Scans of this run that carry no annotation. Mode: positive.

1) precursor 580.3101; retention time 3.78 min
* 169.1103 -> 999
* 86.0634 -> 873
* 70.0284 -> 599
* 118.0578 -> 537
* 231.1527 -> 484
* 197.1078 -> 440
* 424.2022 -> 380
* 195.0553 -> 324
* 183.1268 -> 307
* 167.0575 -> 288
* 499.2398 -> 257
* 170.1133 -> 235
* 72.0452 -> 230
* 473.2686 -> 207

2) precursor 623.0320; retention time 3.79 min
* 540.0032 -> 999
* 623.0313 -> 951
* 477.9850 -> 371
* 558.0139 -> 330
* 393.9624 -> 225
* 475.9888 -> 224
* 455.9816 -> 212
* 413.9707 -> 148
* 415.9647 -> 140
* 331.9437 -> 111
* 541.0069 -> 84
* 351.9492 -> 82
* 289.9306 -> 68
* 457.9779 -> 62

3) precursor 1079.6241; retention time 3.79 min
* 473.2709 -> 999
* 474.2750 -> 262
* 508.2740 -> 130
* 409.2023 -> 109
* 607.3428 -> 58
* 376.2161 -> 56
* 480.2730 -> 45
* 572.3409 -> 45
* 475.2777 -> 42
* 342.1695 -> 35

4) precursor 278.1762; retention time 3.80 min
* 191.0645 -> 999
* 233.1149 -> 679
* 218.0903 -> 666
* 117.0409 -> 660
* 105.0393 -> 570
* 205.0811 -> 547
* 91.0216 -> 504
* 155.0610 -> 382
* 179.0630 -> 354
* 204.0729 -> 344
* 203.0655 -> 341
* 278.1759 -> 300
* 178.0555 -> 293
* 192.0705 -> 251

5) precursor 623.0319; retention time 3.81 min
* 540.0034 -> 999
* 623.0316 -> 939
* 477.9847 -> 388
* 558.0150 -> 322
* 475.9894 -> 207
* 393.9623 -> 201
* 455.9823 -> 201
* 413.9696 -> 154
* 415.9659 -> 135
* 331.9424 -> 122
* 351.9507 -> 90
* 541.0066 -> 81
* 289.9298 -> 66
* 457.9783 -> 55

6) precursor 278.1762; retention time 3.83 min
* 191.0645 -> 999
* 218.0905 -> 692
* 117.0410 -> 650
* 233.1148 -> 647
* 105.0392 -> 583
* 205.0812 -> 533
* 91.0217 -> 500
* 155.0610 -> 399
* 179.0631 -> 382
* 204.0731 -> 352
* 203.0658 -> 341
* 178.0553 -> 295
* 278.1757 -> 284
* 192.0703 -> 249

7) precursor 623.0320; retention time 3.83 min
* 540.0030 -> 999
* 623.0307 -> 958
* 477.9840 -> 385
* 558.0135 -> 326
* 475.9887 -> 244
* 393.9628 -> 235
* 455.9820 -> 188
* 413.9692 -> 142
* 415.9655 -> 136
* 331.9425 -> 128
* 351.9492 -> 91
* 541.0052 -> 86
* 289.9292 -> 72
* 457.9775 -> 64

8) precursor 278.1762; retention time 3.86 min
* 191.0643 -> 999
* 233.1148 -> 707
* 218.0902 -> 699
* 117.0408 -> 672
* 105.0393 -> 572
* 205.0811 -> 548
* 91.0215 -> 531
* 155.0607 -> 417
* 179.0627 -> 359
* 204.0730 -> 336
* 203.0658 -> 335
* 178.0555 -> 309
* 278.1754 -> 285
* 192.0703 -> 274

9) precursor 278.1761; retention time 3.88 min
* 191.0639 -> 999
* 117.0409 -> 805
* 218.0903 -> 735
* 105.0393 -> 692
* 233.1149 -> 672
* 205.0813 -> 631
* 91.0215 -> 616
* 155.0605 -> 446
* 203.0661 -> 390
* 179.0627 -> 384
* 204.0729 -> 367
* 178.0555 -> 351
* 129.0425 -> 290
* 192.0708 -> 287

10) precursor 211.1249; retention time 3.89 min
* 138.1012 -> 999
* 98.0282 -> 881
* 154.0491 -> 780
* 211.1241 -> 691
* 70.0289 -> 637
* 183.1276 -> 524
* 114.0619 -> 415
* 86.0628 -> 349
* 155.1283 -> 151
* 153.0399 -> 141
* 92.9880 -> 121
* 166.0992 -> 117
* 155.0545 -> 89
* 125.0414 -> 82

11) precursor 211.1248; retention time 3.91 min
* 70.0296 -> 999
* 154.0486 -> 847
* 211.1241 -> 831
* 138.1013 -> 774
* 98.0284 -> 755
* 114.0620 -> 521
* 183.1273 -> 394
* 86.0630 -> 331
* 155.1296 -> 230
* 153.0405 -> 186
* 72.0092 -> 126
* 166.0990 -> 111
* 139.1042 -> 104
* 194.0965 -> 90

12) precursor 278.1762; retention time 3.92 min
* 191.0635 -> 999
* 233.1155 -> 952
* 117.0406 -> 874
* 218.0905 -> 864
* 105.0389 -> 849
* 91.0214 -> 561
* 203.0652 -> 510
* 179.0623 -> 496
* 205.0801 -> 489
* 178.0546 -> 486
* 278.1762 -> 441
* 204.0726 -> 368
* 192.0696 -> 299
* 129.0437 -> 294

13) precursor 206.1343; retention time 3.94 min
* 105.0391 -> 999
* 103.0233 -> 140
* 79.0189 -> 102
* 106.0412 -> 38
* 92.9868 -> 33
* 95.0190 -> 31

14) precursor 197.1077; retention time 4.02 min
* 154.0489 -> 999
* 124.0839 -> 626
* 70.0285 -> 560
* 98.0278 -> 532
* 197.1068 -> 308
* 169.1106 -> 274
* 141.1124 -> 230
* 153.0413 -> 193
* 111.9979 -> 122
* 72.0458 -> 106
* 137.0437 -> 82
* 100.0443 -> 79
* 132.9296 -> 69
* 126.0501 -> 62

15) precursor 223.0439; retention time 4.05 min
* 208.9927 -> 999
* 190.9796 -> 488
* 207.0116 -> 481
* 209.9940 -> 109
* 130.9740 -> 89
* 151.0002 -> 76
* 169.0116 -> 74
* 196.9537 -> 67
* 191.9810 -> 64
* 210.9913 -> 60
* 208.0111 -> 51
* 148.9863 -> 48
* 73.0126 -> 46
* 189.0023 -> 46

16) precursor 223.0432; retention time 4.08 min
* 208.9921 -> 999
* 207.0125 -> 804
* 190.9805 -> 666
* 130.9736 -> 171
* 192.9782 -> 123
* 209.9894 -> 110
* 169.0114 -> 109
* 210.9912 -> 104
* 148.9852 -> 97
* 214.9672 -> 94
* 196.9538 -> 85
* 98.9422 -> 79
* 195.0810 -> 74
* 73.0107 -> 66

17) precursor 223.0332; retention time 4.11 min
* 208.9914 -> 999
* 207.0124 -> 841
* 190.9804 -> 805
* 130.9740 -> 328
* 210.1022 -> 248
* 177.0680 -> 247
* 148.9861 -> 234
* 112.9617 -> 196
* 167.0003 -> 180
* 209.9958 -> 161
* 208.0148 -> 132
* 92.9878 -> 125

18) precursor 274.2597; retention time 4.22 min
* 274.2597 -> 999
* 256.2477 -> 216
* 106.0562 -> 127
* 88.0427 -> 104
* 130.9742 -> 90
* 102.0591 -> 48
* 230.2295 -> 42
* 105.0406 -> 40
* 70.0304 -> 33
* 212.2167 -> 33
* 98.9431 -> 30
* 218.0925 -> 28
* 155.0615 -> 22
* 117.0419 -> 21

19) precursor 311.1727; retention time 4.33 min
* 209.0972 -> 999
* 153.0302 -> 246
* 191.0860 -> 144
* 111.0144 -> 106
* 237.0948 -> 103
* 210.0998 -> 86
* 125.0316 -> 74
* 181.0983 -> 71
* 163.0891 -> 49
* 148.9863 -> 44
* 268.0824 -> 40
* 205.0209 -> 38
* 181.0264 -> 36
* 135.0923 -> 33

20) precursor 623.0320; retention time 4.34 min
* 540.0033 -> 999
* 623.0317 -> 867
* 477.9846 -> 389
* 558.0145 -> 338
* 475.9888 -> 279
* 455.9827 -> 243
* 393.9628 -> 243
* 413.9695 -> 155
* 415.9651 -> 149
* 331.9427 -> 138
* 351.9509 -> 101
* 541.0051 -> 95
* 289.9299 -> 89
* 457.9787 -> 70

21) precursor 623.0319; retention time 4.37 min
* 540.0042 -> 999
* 623.0314 -> 836
* 477.9849 -> 380
* 558.0150 -> 364
* 475.9896 -> 260
* 393.9628 -> 248
* 455.9819 -> 210
* 415.9650 -> 167
* 413.9706 -> 162
* 331.9427 -> 139
* 351.9503 -> 108
* 541.0059 -> 92
* 289.9296 -> 84
* 457.9783 -> 68

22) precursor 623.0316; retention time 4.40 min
* 540.0036 -> 999
* 623.0314 -> 845
* 477.9848 -> 385
* 558.0147 -> 337
* 393.9633 -> 249
* 475.9889 -> 219
* 455.9823 -> 201
* 413.9692 -> 156
* 415.9668 -> 140
* 331.9429 -> 118
* 351.9499 -> 90
* 541.0067 -> 89
* 289.9303 -> 66
* 457.9785 -> 65

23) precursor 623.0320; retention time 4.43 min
* 540.0040 -> 999
* 623.0320 -> 790
* 477.9846 -> 409
* 558.0150 -> 334
* 393.9623 -> 263
* 475.9888 -> 254
* 455.9825 -> 213
* 413.9695 -> 168
* 415.9660 -> 148
* 331.9434 -> 144
* 351.9503 -> 96
* 541.0052 -> 95
* 289.9294 -> 79
* 457.9781 -> 73

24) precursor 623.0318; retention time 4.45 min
* 540.0034 -> 999
* 623.0316 -> 847
* 477.9854 -> 377
* 558.0152 -> 328
* 475.9892 -> 258
* 393.9630 -> 247
* 455.9821 -> 218
* 413.9704 -> 154
* 331.9423 -> 145
* 415.9655 -> 124
* 351.9503 -> 116
* 541.0064 -> 90
* 289.9301 -> 78
* 457.9783 -> 71

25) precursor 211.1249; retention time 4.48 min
* 154.0485 -> 999
* 98.0285 -> 894
* 138.1010 -> 790
* 211.1246 -> 768
* 70.0288 -> 708
* 114.0612 -> 400
* 86.0625 -> 307
* 72.0086 -> 194
* 155.1305 -> 173
* 183.1271 -> 150
* 153.0414 -> 136
* 92.9897 -> 92
* 111.9998 -> 87
* 167.1303 -> 76

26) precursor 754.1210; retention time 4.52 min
* 437.1876 -> 999
* 330.1362 -> 353
* 338.2559 -> 302
* 302.1416 -> 297
* 438.1934 -> 239
* 86.0635 -> 190
* 258.1299 -> 123
* 443.2299 -> 102
* 439.1938 -> 83
* 303.1420 -> 62
* 339.2597 -> 55
* 130.9725 -> 53
* 275.1914 -> 50
* 604.3693 -> 49

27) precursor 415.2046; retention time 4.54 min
* 119.0567 -> 999
* 135.0533 -> 144
* 120.0603 -> 119
* 107.0556 -> 90
* 91.0219 -> 43

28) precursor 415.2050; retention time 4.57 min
* 119.0567 -> 999
* 135.0537 -> 140
* 107.0550 -> 104
* 120.0602 -> 103
* 133.0382 -> 42
* 91.0217 -> 32

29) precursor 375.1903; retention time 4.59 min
* 358.1865 -> 999
* 375.1900 -> 923
* 343.1625 -> 682
* 359.1904 -> 246
* 211.0594 -> 195
* 344.1654 -> 166
* 319.1238 -> 102
* 179.0307 -> 94
* 302.1214 -> 79
* 360.1869 -> 66
* 195.0629 -> 56
* 154.9916 -> 51
* 345.1629 -> 39
* 287.0964 -> 32

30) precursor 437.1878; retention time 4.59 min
* 437.1869 -> 999
* 397.1727 -> 108
* 303.1079 -> 32
* 398.1745 -> 32
* 415.1844 -> 28
* 375.1904 -> 11
* 399.1776 -> 9
* 358.1868 -> 6
* 148.9880 -> 5

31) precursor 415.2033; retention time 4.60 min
* 119.0567 -> 999
* 135.0531 -> 180
* 120.0595 -> 120
* 107.0555 -> 111
* 91.0211 -> 39

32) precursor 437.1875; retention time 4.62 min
* 437.1864 -> 999
* 397.1722 -> 879
* 398.1769 -> 252
* 415.1800 -> 203
* 416.1849 -> 92
* 375.1895 -> 88
* 399.1725 -> 45
* 130.9737 -> 38
* 112.9617 -> 35
* 388.1340 -> 33
* 299.2460 -> 32
* 187.0062 -> 31
* 360.1480 -> 31
* 205.1694 -> 30

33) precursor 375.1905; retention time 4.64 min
* 358.1861 -> 999
* 375.1895 -> 993
* 343.1625 -> 848
* 359.1911 -> 262
* 344.1649 -> 215
* 211.0597 -> 203
* 179.0310 -> 123
* 319.1238 -> 94
* 195.0635 -> 86
* 302.1193 -> 76
* 130.9738 -> 75
* 360.1872 -> 66
* 154.9906 -> 60
* 287.0957 -> 40

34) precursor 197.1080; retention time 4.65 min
* 154.0488 -> 999
* 98.0286 -> 580
* 70.0296 -> 368
* 124.0845 -> 365
* 169.1103 -> 242
* 197.1064 -> 208
* 141.1113 -> 178
* 153.0437 -> 167
* 100.0440 -> 130
* 111.9976 -> 96
* 99.0294 -> 61
* 110.0299 -> 57
* 148.9889 -> 56
* 72.0443 -> 55

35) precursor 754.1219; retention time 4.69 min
* 330.1366 -> 999
* 302.1406 -> 693
* 86.0625 -> 659
* 443.2261 -> 267
* 129.0755 -> 259
* 343.2238 -> 242
* 500.2684 -> 189
* 143.0919 -> 173
* 331.1380 -> 163
* 303.1391 -> 152
* 258.1277 -> 146
* 371.2221 -> 136
* 275.1899 -> 105
* 284.1261 -> 102

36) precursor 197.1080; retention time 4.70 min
* 154.0487 -> 999
* 98.0278 -> 784
* 70.0293 -> 511
* 124.0835 -> 444
* 197.1076 -> 381
* 169.1110 -> 237
* 72.0450 -> 205
* 153.0410 -> 196
* 141.1125 -> 141
* 137.0438 -> 123
* 155.0557 -> 109
* 100.0430 -> 82
* 130.9738 -> 69
* 110.0304 -> 61

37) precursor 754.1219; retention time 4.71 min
* 330.1366 -> 999
* 302.1392 -> 785
* 86.0631 -> 637
* 129.0750 -> 349
* 258.1277 -> 256
* 443.2267 -> 249
* 143.0928 -> 181
* 240.1199 -> 157
* 331.1395 -> 157
* 500.2647 -> 155
* 284.1268 -> 146
* 275.1964 -> 142
* 303.1466 -> 138
* 613.3573 -> 138

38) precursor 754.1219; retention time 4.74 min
* 330.1382 -> 999
* 302.1409 -> 802
* 86.0622 -> 749
* 443.2241 -> 377
* 217.0451 -> 227
* 258.1263 -> 221
* 371.2176 -> 206
* 500.2671 -> 191
* 284.1319 -> 181
* 129.0739 -> 179
* 331.1402 -> 178
* 318.1359 -> 130
* 150.9827 -> 127
* 303.1471 -> 127

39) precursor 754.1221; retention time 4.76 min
* 330.1372 -> 999
* 302.1405 -> 756
* 86.0625 -> 567
* 129.0744 -> 362
* 331.1391 -> 333
* 443.2264 -> 317
* 258.1287 -> 274
* 275.1951 -> 250
* 500.2717 -> 188
* 303.1444 -> 171
* 371.2177 -> 161
* 343.2256 -> 156
* 217.0462 -> 138
* 243.1170 -> 130

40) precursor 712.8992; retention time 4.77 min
* 231.0633 -> 999
* 417.1368 -> 420
* 302.1065 -> 363
* 201.1031 -> 346
* 86.0628 -> 312
* 258.0918 -> 223
* 284.1489 -> 209
* 229.1026 -> 202
* 199.1595 -> 200
* 247.0590 -> 179
* 232.0646 -> 166
* 399.1224 -> 164
* 187.1247 -> 162
* 530.2234 -> 160

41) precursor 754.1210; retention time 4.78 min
* 302.1410 -> 999
* 330.1371 -> 906
* 86.0630 -> 753
* 258.1321 -> 339
* 371.2185 -> 303
* 129.0750 -> 290
* 201.1053 -> 261
* 284.1285 -> 241
* 331.1394 -> 232
* 443.2268 -> 203
* 230.1315 -> 165
* 240.1179 -> 153
* 500.2631 -> 150
* 717.4519 -> 148

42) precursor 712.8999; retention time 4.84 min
* 231.0610 -> 999
* 417.1341 -> 473
* 201.1030 -> 468
* 86.0624 -> 423
* 302.1056 -> 295
* 229.1010 -> 250
* 129.0742 -> 236
* 286.1302 -> 230
* 284.1475 -> 228
* 258.0930 -> 212
* 399.1259 -> 183
* 243.1317 -> 182
* 232.0672 -> 155
* 474.2098 -> 97

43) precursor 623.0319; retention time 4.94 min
* 540.0037 -> 999
* 623.0314 -> 848
* 477.9854 -> 409
* 558.0149 -> 336
* 393.9623 -> 244
* 475.9901 -> 234
* 455.9819 -> 229
* 413.9701 -> 163
* 331.9435 -> 158
* 415.9657 -> 153
* 351.9507 -> 107
* 541.0057 -> 95
* 289.9303 -> 85
* 457.9785 -> 73

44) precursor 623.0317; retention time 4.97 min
* 540.0037 -> 999
* 623.0315 -> 822
* 477.9849 -> 406
* 558.0148 -> 317
* 393.9625 -> 239
* 475.9901 -> 231
* 455.9821 -> 211
* 415.9664 -> 162
* 413.9703 -> 160
* 331.9432 -> 136
* 351.9508 -> 93
* 541.0056 -> 89
* 289.9295 -> 78
* 457.9782 -> 76

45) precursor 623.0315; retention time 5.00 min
* 540.0033 -> 999
* 623.0316 -> 808
* 477.9850 -> 401
* 558.0144 -> 334
* 393.9617 -> 243
* 475.9892 -> 232
* 455.9821 -> 218
* 413.9705 -> 161
* 331.9432 -> 146
* 415.9656 -> 130
* 541.0054 -> 95
* 351.9507 -> 91
* 289.9296 -> 91
* 457.9776 -> 62

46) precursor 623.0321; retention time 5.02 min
* 540.0032 -> 999
* 623.0313 -> 797
* 477.9849 -> 399
* 558.0144 -> 312
* 393.9634 -> 231
* 475.9889 -> 230
* 455.9817 -> 204
* 413.9695 -> 153
* 331.9420 -> 151
* 415.9655 -> 135
* 351.9502 -> 93
* 541.0057 -> 85
* 457.9780 -> 65
* 289.9290 -> 64

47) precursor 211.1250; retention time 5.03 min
* 154.0487 -> 999
* 211.1262 -> 781
* 98.0278 -> 581
* 138.1020 -> 551
* 114.0622 -> 404
* 70.0289 -> 400
* 86.0630 -> 300
* 183.1247 -> 220
* 153.0405 -> 183
* 155.1304 -> 135
* 155.0509 -> 117
* 166.1009 -> 97
* 110.0306 -> 96
* 194.0958 -> 71

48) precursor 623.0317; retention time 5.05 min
* 540.0031 -> 999
* 623.0314 -> 817
* 477.9852 -> 369
* 558.0148 -> 317
* 475.9889 -> 230
* 455.9818 -> 220
* 393.9622 -> 217
* 413.9708 -> 147
* 331.9434 -> 139
* 415.9655 -> 135
* 541.0071 -> 95
* 351.9496 -> 89
* 289.9300 -> 70
* 457.9789 -> 59

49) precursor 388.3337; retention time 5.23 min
* 283.2490 -> 999
* 132.0748 -> 810
* 284.2535 -> 177
* 114.0622 -> 176
* 88.0432 -> 94
* 133.0762 -> 82
* 150.0869 -> 79
* 148.9864 -> 66
* 130.9770 -> 62
* 225.0232 -> 62
* 388.3362 -> 48

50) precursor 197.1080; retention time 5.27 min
* 154.0491 -> 999
* 70.0295 -> 616
* 98.0289 -> 588
* 124.0840 -> 404
* 197.1082 -> 277
* 169.1105 -> 211
* 126.0495 -> 101
* 141.1127 -> 98
* 100.0463 -> 94
* 137.0426 -> 81
* 72.0450 -> 75
* 153.0419 -> 75
* 180.0798 -> 61
* 144.0561 -> 55

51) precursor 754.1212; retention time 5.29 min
* 330.1362 -> 999
* 86.0633 -> 618
* 302.1407 -> 553
* 443.2271 -> 273
* 129.0751 -> 233
* 258.1299 -> 210
* 303.1412 -> 169
* 284.1283 -> 137
* 275.1923 -> 127
* 343.2253 -> 126
* 331.1419 -> 123
* 143.0921 -> 101
* 371.2191 -> 101
* 230.1311 -> 100

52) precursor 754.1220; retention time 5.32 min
* 330.1369 -> 999
* 302.1408 -> 644
* 86.0631 -> 488
* 443.2263 -> 250
* 129.0748 -> 225
* 258.1305 -> 217
* 331.1398 -> 185
* 371.2219 -> 174
* 500.2687 -> 152
* 284.1287 -> 138
* 303.1437 -> 127
* 160.0192 -> 116
* 343.2217 -> 110
* 243.1181 -> 100

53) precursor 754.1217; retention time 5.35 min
* 330.1373 -> 999
* 302.1407 -> 699
* 86.0632 -> 599
* 129.0745 -> 349
* 258.1311 -> 223
* 443.2251 -> 219
* 284.1300 -> 190
* 343.2238 -> 177
* 230.1303 -> 142
* 331.1443 -> 141
* 500.2675 -> 137
* 303.1414 -> 130
* 275.1936 -> 127
* 243.1183 -> 116

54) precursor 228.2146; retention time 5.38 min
* 228.2141 -> 999
* 102.0610 -> 190
* 88.0422 -> 172
* 81.0360 -> 75
* 181.0728 -> 75
* 130.0958 -> 68
* 125.0436 -> 52
* 107.0291 -> 48

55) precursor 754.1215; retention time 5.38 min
* 330.1371 -> 999
* 302.1413 -> 731
* 86.0629 -> 463
* 129.0752 -> 235
* 443.2251 -> 229
* 258.1280 -> 199
* 331.1372 -> 157
* 343.2244 -> 156
* 230.1335 -> 152
* 371.2168 -> 136
* 489.3341 -> 116
* 284.1278 -> 112
* 143.0921 -> 106
* 303.1448 -> 105

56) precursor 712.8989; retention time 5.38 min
* 231.0629 -> 999
* 417.1377 -> 551
* 302.1055 -> 495
* 201.1023 -> 434
* 86.0631 -> 360
* 399.1232 -> 339
* 229.1022 -> 290
* 258.0930 -> 287
* 286.1270 -> 217
* 232.0640 -> 203
* 300.1477 -> 195
* 199.1602 -> 177
* 422.2699 -> 172
* 530.2261 -> 160

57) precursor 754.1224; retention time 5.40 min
* 330.1375 -> 999
* 302.1408 -> 789
* 86.0634 -> 599
* 443.2252 -> 345
* 258.1299 -> 272
* 129.0752 -> 218
* 143.0918 -> 208
* 331.1399 -> 200
* 303.1425 -> 175
* 275.1912 -> 171
* 343.2258 -> 162
* 284.1284 -> 149
* 371.2200 -> 147
* 500.2660 -> 143

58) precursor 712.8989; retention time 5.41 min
* 231.0621 -> 999
* 302.1065 -> 523
* 417.1365 -> 523
* 201.1036 -> 398
* 530.2245 -> 364
* 229.0999 -> 323
* 86.0626 -> 299
* 284.1469 -> 256
* 399.1220 -> 249
* 258.0934 -> 245
* 203.0611 -> 189
* 187.1225 -> 185
* 243.1330 -> 158
* 129.0736 -> 157

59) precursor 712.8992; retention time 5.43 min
* 231.0618 -> 999
* 302.1035 -> 687
* 201.1040 -> 489
* 417.1373 -> 412
* 86.0630 -> 335
* 399.1251 -> 288
* 129.0752 -> 234
* 229.1004 -> 224
* 187.1228 -> 202
* 258.0923 -> 189
* 300.1445 -> 188
* 243.1305 -> 166
* 199.1603 -> 161
* 284.1446 -> 146

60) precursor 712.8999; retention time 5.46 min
* 231.0619 -> 999
* 417.1354 -> 435
* 302.1056 -> 428
* 201.1041 -> 388
* 129.0747 -> 375
* 530.2250 -> 224
* 86.0633 -> 217
* 286.1283 -> 208
* 229.1006 -> 194
* 258.0921 -> 158
* 399.1256 -> 157
* 284.1463 -> 154
* 203.0647 -> 136
* 300.1454 -> 134

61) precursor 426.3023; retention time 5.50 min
* 309.2661 -> 999
* 299.2444 -> 707
* 327.2781 -> 573
* 84.0469 -> 440
* 301.1015 -> 345
* 302.1075 -> 249
* 284.0720 -> 237
* 266.0627 -> 218
* 186.0915 -> 172
* 129.0748 -> 165
* 328.2814 -> 158
* 311.2760 -> 137
* 324.3179 -> 127
* 97.0699 -> 118

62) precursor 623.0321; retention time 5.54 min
* 540.0038 -> 999
* 623.0324 -> 809
* 477.9845 -> 390
* 558.0158 -> 308
* 475.9890 -> 264
* 393.9629 -> 245
* 455.9822 -> 220
* 413.9699 -> 185
* 331.9435 -> 154
* 415.9651 -> 141
* 351.9500 -> 99
* 541.0057 -> 86
* 289.9308 -> 84
* 457.9780 -> 77

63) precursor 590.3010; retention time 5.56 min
* 311.2816 -> 999
* 312.2853 -> 288
* 547.2808 -> 93
* 244.0704 -> 78
* 510.3466 -> 58
* 115.0482 -> 45

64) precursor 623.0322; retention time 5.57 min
* 540.0038 -> 999
* 623.0324 -> 812
* 477.9850 -> 374
* 558.0153 -> 325
* 393.9630 -> 248
* 475.9891 -> 237
* 455.9822 -> 234
* 413.9706 -> 162
* 415.9648 -> 136
* 331.9420 -> 132
* 351.9511 -> 98
* 541.0067 -> 96
* 457.9802 -> 85
* 289.9302 -> 79

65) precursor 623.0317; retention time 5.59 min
* 540.0038 -> 999
* 623.0314 -> 777
* 477.9846 -> 377
* 558.0158 -> 314
* 393.9628 -> 270
* 475.9892 -> 251
* 455.9827 -> 217
* 413.9697 -> 172
* 331.9431 -> 144
* 415.9653 -> 141
* 351.9503 -> 106
* 541.0056 -> 97
* 289.9307 -> 81
* 457.9780 -> 64

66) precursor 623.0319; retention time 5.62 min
* 540.0035 -> 999
* 623.0317 -> 786
* 477.9847 -> 393
* 558.0137 -> 346
* 475.9888 -> 241
* 393.9631 -> 232
* 455.9820 -> 211
* 331.9432 -> 147
* 415.9651 -> 144
* 413.9696 -> 143
* 351.9504 -> 94
* 289.9299 -> 92
* 541.0057 -> 91
* 457.9786 -> 65

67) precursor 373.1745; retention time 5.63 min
* 195.0627 -> 999
* 138.9945 -> 601
* 153.0114 -> 406
* 162.0796 -> 405
* 373.1762 -> 276
* 133.0735 -> 228
* 149.0713 -> 227
* 193.0479 -> 211
* 161.0717 -> 183
* 177.0679 -> 181
* 196.0654 -> 156
* 178.0768 -> 140
* 191.0314 -> 138
* 179.0842 -> 129

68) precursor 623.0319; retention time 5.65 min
* 540.0039 -> 999
* 623.0319 -> 966
* 477.9845 -> 403
* 558.0153 -> 348
* 393.9631 -> 251
* 475.9898 -> 233
* 455.9822 -> 226
* 413.9690 -> 165
* 415.9655 -> 146
* 331.9434 -> 131
* 351.9503 -> 102
* 541.0073 -> 93
* 289.9298 -> 72
* 457.9776 -> 70

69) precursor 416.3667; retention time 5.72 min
* 311.2833 -> 999
* 132.0746 -> 717
* 312.2840 -> 259
* 416.3625 -> 226
* 251.0300 -> 131
* 114.0615 -> 125
* 88.0431 -> 93
* 150.0872 -> 77
* 119.0564 -> 59
* 307.0952 -> 55
* 134.0806 -> 44

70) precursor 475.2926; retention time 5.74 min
* 251.0308 -> 999
* 307.0971 -> 961
* 363.1624 -> 686
* 364.1666 -> 232
* 308.0997 -> 205
* 252.0361 -> 197
* 419.2317 -> 57
* 269.0448 -> 41
* 365.1705 -> 36
* 309.1098 -> 31

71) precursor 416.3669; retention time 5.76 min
* 311.2816 -> 999
* 132.0754 -> 721
* 312.2867 -> 288
* 416.3643 -> 240
* 133.0782 -> 92
* 150.0879 -> 92
* 114.0595 -> 62
* 84.0504 -> 49
* 119.0569 -> 44

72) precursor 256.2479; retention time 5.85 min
* 256.2475 -> 999
* 88.0423 -> 103
* 102.0597 -> 101
* 116.0778 -> 40
* 74.0251 -> 26
* 130.0959 -> 23
* 172.1454 -> 17
* 197.1142 -> 15
* 69.0359 -> 14

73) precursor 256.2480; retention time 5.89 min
* 256.2484 -> 999
* 102.0603 -> 143
* 88.0439 -> 113
* 116.0788 -> 66
* 74.0235 -> 36

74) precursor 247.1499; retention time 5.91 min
* 124.0592 -> 999
* 120.0518 -> 278
* 154.0487 -> 254
* 148.0616 -> 173
* 98.0308 -> 80
* 103.0240 -> 72
* 165.0903 -> 57
* 70.0305 -> 56
* 172.0930 -> 52
* 149.0663 -> 47
* 83.0265 -> 45
* 107.0319 -> 45

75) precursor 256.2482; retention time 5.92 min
* 256.2481 -> 999
* 88.0424 -> 128
* 102.0607 -> 107
* 116.0783 -> 50
* 144.1128 -> 42
* 100.0438 -> 19
* 97.0686 -> 18
* 83.0515 -> 18
* 130.0950 -> 16
* 74.0251 -> 14
* 135.0880 -> 14

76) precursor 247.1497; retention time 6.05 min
* 124.0588 -> 999
* 148.0607 -> 206
* 154.0507 -> 186
* 120.0533 -> 140
* 165.0897 -> 94
* 107.0290 -> 68
* 70.0282 -> 58
* 98.0279 -> 50
* 83.0278 -> 46
* 153.0392 -> 42
* 137.0455 -> 34

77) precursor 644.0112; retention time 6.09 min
* 283.2509 -> 999
* 311.2842 -> 260
* 284.2544 -> 196
* 255.2170 -> 173
* 640.5842 -> 147
* 641.6013 -> 88
* 312.2881 -> 55
* 256.2168 -> 51
* 363.1607 -> 50

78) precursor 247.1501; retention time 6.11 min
* 124.0592 -> 999
* 148.0610 -> 206
* 120.0512 -> 177
* 154.0499 -> 116
* 107.0306 -> 87
* 98.0276 -> 66
* 83.0286 -> 51
* 189.0965 -> 38

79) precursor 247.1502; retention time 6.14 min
* 124.0586 -> 999
* 148.0631 -> 287
* 154.0507 -> 253
* 120.0526 -> 234
* 98.0273 -> 147
* 107.0297 -> 103
* 165.0903 -> 96
* 125.0629 -> 82
* 83.0281 -> 54
* 105.0374 -> 45
* 166.0892 -> 39

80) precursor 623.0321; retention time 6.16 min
* 540.0037 -> 999
* 623.0327 -> 862
* 477.9850 -> 392
* 558.0150 -> 336
* 393.9626 -> 265
* 475.9892 -> 262
* 455.9826 -> 180
* 413.9699 -> 175
* 331.9431 -> 152
* 415.9652 -> 145
* 541.0068 -> 107
* 351.9493 -> 95
* 289.9304 -> 77
* 457.9793 -> 64

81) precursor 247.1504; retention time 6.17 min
* 124.0583 -> 999
* 148.0610 -> 218
* 120.0515 -> 201
* 154.0479 -> 117
* 165.0905 -> 93
* 107.0304 -> 74
* 98.0273 -> 62
* 103.0233 -> 57
* 125.0651 -> 57
* 83.0270 -> 41
* 65.9990 -> 36

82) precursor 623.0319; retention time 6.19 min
* 540.0045 -> 999
* 623.0325 -> 845
* 477.9856 -> 404
* 558.0149 -> 345
* 393.9631 -> 255
* 475.9894 -> 239
* 455.9826 -> 215
* 413.9698 -> 175
* 331.9433 -> 150
* 415.9650 -> 140
* 541.0057 -> 108
* 351.9515 -> 94
* 457.9770 -> 73
* 289.9294 -> 65

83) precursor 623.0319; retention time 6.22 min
* 540.0035 -> 999
* 623.0315 -> 835
* 477.9854 -> 397
* 558.0152 -> 333
* 393.9632 -> 249
* 475.9897 -> 238
* 455.9827 -> 208
* 331.9437 -> 146
* 413.9698 -> 137
* 415.9658 -> 131
* 541.0060 -> 103
* 351.9500 -> 90
* 289.9317 -> 80
* 457.9778 -> 66

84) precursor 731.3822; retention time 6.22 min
* 731.3817 -> 999
* 714.3822 -> 101
* 194.9830 -> 80
* 520.2983 -> 59
* 675.3153 -> 39
* 715.3989 -> 34
* 464.2353 -> 32
* 521.3036 -> 27
* 449.2061 -> 23
* 676.3315 -> 22
* 567.2678 -> 21

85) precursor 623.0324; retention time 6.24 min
* 540.0032 -> 999
* 623.0319 -> 798
* 477.9846 -> 405
* 558.0149 -> 299
* 475.9909 -> 252
* 393.9631 -> 239
* 455.9814 -> 208
* 413.9695 -> 172
* 415.9655 -> 136
* 331.9427 -> 126
* 351.9507 -> 104
* 541.0052 -> 89
* 289.9293 -> 68
* 269.9224 -> 65

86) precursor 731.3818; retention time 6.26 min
* 731.3809 -> 999
* 194.9814 -> 242
* 714.3771 -> 112
* 520.2982 -> 53
* 715.3848 -> 52
* 676.3280 -> 46
* 519.2614 -> 40

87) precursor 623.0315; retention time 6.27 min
* 540.0035 -> 999
* 623.0311 -> 862
* 477.9846 -> 358
* 558.0142 -> 315
* 393.9636 -> 232
* 475.9887 -> 228
* 455.9827 -> 196
* 413.9698 -> 154
* 415.9647 -> 141
* 331.9435 -> 117
* 541.0063 -> 92
* 351.9499 -> 88
* 289.9299 -> 67
* 457.9769 -> 66

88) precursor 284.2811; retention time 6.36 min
* 284.2816 -> 999
* 88.0442 -> 116
* 102.0611 -> 79
* 282.2059 -> 46
* 83.0532 -> 34
* 134.0713 -> 34

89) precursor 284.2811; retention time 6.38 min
* 284.2810 -> 999
* 88.0418 -> 100
* 102.0604 -> 63
* 116.0768 -> 47
* 74.0240 -> 25
* 69.0345 -> 21
* 110.0431 -> 19
* 130.0961 -> 19
* 114.0604 -> 18
* 134.0673 -> 17
* 135.0887 -> 15
* 97.0688 -> 14
* 158.1336 -> 13

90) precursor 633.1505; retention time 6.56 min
* 633.1495 -> 999
* 357.0580 -> 324
* 355.0602 -> 221
* 356.0599 -> 159
* 299.0465 -> 145
* 301.0461 -> 142
* 223.0480 -> 120
* 286.9953 -> 118
* 227.0240 -> 111
* 225.0243 -> 97
* 284.9976 -> 95
* 224.0473 -> 85
* 361.0190 -> 83
* 300.0494 -> 82

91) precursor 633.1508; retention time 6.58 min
* 633.1494 -> 999
* 357.0585 -> 279
* 355.0594 -> 157
* 223.0451 -> 133
* 301.0464 -> 132
* 356.0605 -> 123
* 299.0482 -> 121
* 225.0268 -> 120
* 358.0590 -> 111
* 284.9984 -> 99
* 300.0507 -> 88
* 285.9948 -> 85
* 361.0175 -> 78
* 286.9954 -> 75

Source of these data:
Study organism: Skin microbe isolates
Instrument: impact HD
Extract: SPE HLB, 100% MeOH elution
Material: culture extract of skin isolate
Medium: TSB
Setting: human skin isolate
Study: Human Skin Microbiome Isolates
Keywords: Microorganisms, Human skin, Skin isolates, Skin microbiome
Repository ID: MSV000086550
